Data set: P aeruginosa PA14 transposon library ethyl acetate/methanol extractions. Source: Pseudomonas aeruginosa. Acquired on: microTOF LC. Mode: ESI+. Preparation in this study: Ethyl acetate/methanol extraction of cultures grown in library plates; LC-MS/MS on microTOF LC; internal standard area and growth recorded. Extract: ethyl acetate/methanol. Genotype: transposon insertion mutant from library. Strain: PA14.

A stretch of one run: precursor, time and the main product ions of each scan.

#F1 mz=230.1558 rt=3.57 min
#m/e,I(rel)
115.053,15
130.057,14
147.056,27
159.066,100
160.076,21
172.072,24
173.079,14
175.061,59
184.071,35
228.137,18

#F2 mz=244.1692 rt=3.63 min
#m/e,I(rel)
146.055,9
147.062,8
159.063,61
172.070,21
173.070,6
174.051,6
175.058,34
184.075,25
242.150,17
244.168,100

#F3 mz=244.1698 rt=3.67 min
#m/e,I(rel)
116.040,5
146.048,6
158.058,6
159.063,31
172.072,10
175.058,13
184.072,10
186.090,7
242.153,6
244.168,100

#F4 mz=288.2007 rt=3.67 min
#m/e,I(rel)
158.056,34
159.064,100
160.063,25
162.049,35
172.071,41
175.057,69
184.070,45
270.188,70
271.196,34
286.178,67

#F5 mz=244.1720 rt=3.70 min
#m/e,I(rel)
130.053,4
158.056,10
159.063,33
160.067,12
172.072,19
173.076,9
184.071,10
186.088,10
242.154,13
244.170,100

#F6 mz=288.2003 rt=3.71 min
#m/e,I(rel)
146.062,26
159.064,100
160.066,47
172.068,42
173.079,23
175.057,53
184.069,56
198.085,56
270.184,95
286.181,89

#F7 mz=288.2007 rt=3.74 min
#m/e,I(rel)
159.065,81
162.048,24
172.071,45
175.058,40
183.066,21
184.070,27
186.058,38
198.087,28
270.185,100
286.180,65

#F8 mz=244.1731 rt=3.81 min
#m/e,I(rel)
146.057,7
159.063,100
160.065,28
172.073,28
173.073,22
175.060,13
184.074,19
185.082,11
186.087,8
242.154,42

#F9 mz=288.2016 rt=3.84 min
#m/e,I(rel)
159.063,41
160.070,12
172.073,9
175.059,11
184.071,16
198.087,10
270.185,100
271.188,15
286.183,19
288.198,57

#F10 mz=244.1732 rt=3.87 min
#m/e,I(rel)
159.064,31
160.068,11
168.080,4
172.074,20
175.057,15
184.076,11
185.080,5
188.074,3
242.155,10
244.170,100

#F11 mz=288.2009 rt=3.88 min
#m/e,I(rel)
159.064,36
162.049,17
175.061,24
176.061,17
184.072,26
185.077,13
186.057,16
198.091,21
286.181,61
288.197,100

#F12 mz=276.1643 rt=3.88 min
#m/e,I(rel)
130.064,7
147.059,30
149.021,7
175.060,42
176.062,20
178.042,10
188.072,26
202.076,12
273.203,16
274.182,100

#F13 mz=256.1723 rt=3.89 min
#m/e,I(rel)
145.056,21
159.062,48
172.071,29
175.062,35
184.072,100
185.078,32
186.055,47
188.067,25
198.089,69
212.100,25

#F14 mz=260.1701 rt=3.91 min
#m/e,I(rel)
146.054,14
147.062,29
159.063,45
162.050,14
172.071,16
175.059,100
176.064,19
186.085,18
188.068,23
189.073,12

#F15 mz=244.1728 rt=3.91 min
#m/e,I(rel)
159.063,40
160.069,5
168.077,7
172.071,18
175.060,3
184.072,34
185.078,23
186.083,5
242.151,27
244.170,100

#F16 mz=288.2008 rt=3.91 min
#m/e,I(rel)
130.056,27
147.060,42
158.056,34
159.060,67
172.070,36
175.058,80
184.070,30
198.088,42
199.093,30
286.183,100

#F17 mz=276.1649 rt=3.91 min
#m/e,I(rel)
147.061,12
159.058,24
174.045,11
175.061,37
176.061,16
178.045,11
186.086,18
188.069,14
189.072,19
274.181,100

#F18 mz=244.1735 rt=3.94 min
#m/e,I(rel)
130.059,3
158.055,3
159.064,44
160.067,8
172.073,16
173.077,6
184.073,2
186.057,3
244.170,100

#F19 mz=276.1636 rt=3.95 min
#m/e,I(rel)
146.059,11
147.062,16
175.058,100
176.059,14
177.060,21
188.066,44
189.079,8
217.097,7
273.205,12
274.179,99

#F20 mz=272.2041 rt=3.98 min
#m/e,I(rel)
159.063,48
160.068,12
168.075,9
172.070,25
173.080,17
175.060,9
184.075,55
185.080,35
186.085,19
270.185,100

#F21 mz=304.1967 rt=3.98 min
#m/e,I(rel)
159.063,22
160.068,13
162.050,8
172.068,15
176.066,14
184.073,15
188.066,12
198.084,22
286.181,100
287.185,23

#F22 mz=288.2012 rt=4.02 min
#m/e,I(rel)
159.064,48
160.067,27
162.052,16
172.067,23
175.057,24
176.059,19
184.071,28
186.070,15
188.069,21
286.179,100

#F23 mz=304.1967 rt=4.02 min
#m/e,I(rel)
159.064,7
174.050,10
175.060,26
176.068,12
186.051,15
188.067,7
217.068,8
286.180,100
287.183,23
304.194,8

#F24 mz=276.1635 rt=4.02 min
#m/e,I(rel)
146.059,16
147.062,15
159.067,14
173.075,11
175.061,55
176.060,17
188.067,29
202.087,12
273.196,22
274.178,100

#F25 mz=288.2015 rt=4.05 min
#m/e,I(rel)
158.055,36
159.065,60
172.071,31
175.058,100
184.072,46
186.063,23
188.065,30
198.091,53
199.094,28
286.180,72

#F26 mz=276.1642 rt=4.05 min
#m/e,I(rel)
146.054,13
159.059,19
172.076,14
175.060,97
176.060,10
186.090,9
188.070,25
189.068,12
202.083,25
274.183,100

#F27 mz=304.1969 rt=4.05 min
#m/e,I(rel)
159.063,38
175.061,31
176.066,14
186.055,23
201.077,16
202.080,15
214.086,29
286.181,100
287.179,28
304.197,15

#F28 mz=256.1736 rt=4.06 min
#m/e,I(rel)
146.052,34
159.060,48
174.053,26
175.059,73
184.072,21
185.082,24
186.053,100
188.068,20
189.073,23
256.172,55

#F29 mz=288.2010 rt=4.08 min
#m/e,I(rel)
159.064,45
162.051,27
172.071,31
175.062,39
183.061,18
184.072,16
186.062,16
188.066,30
198.089,28
286.181,100

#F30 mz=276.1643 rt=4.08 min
#m/e,I(rel)
146.054,8
147.061,13
159.063,8
175.059,64
176.059,16
178.045,14
188.066,17
202.084,18
273.203,10
274.182,100
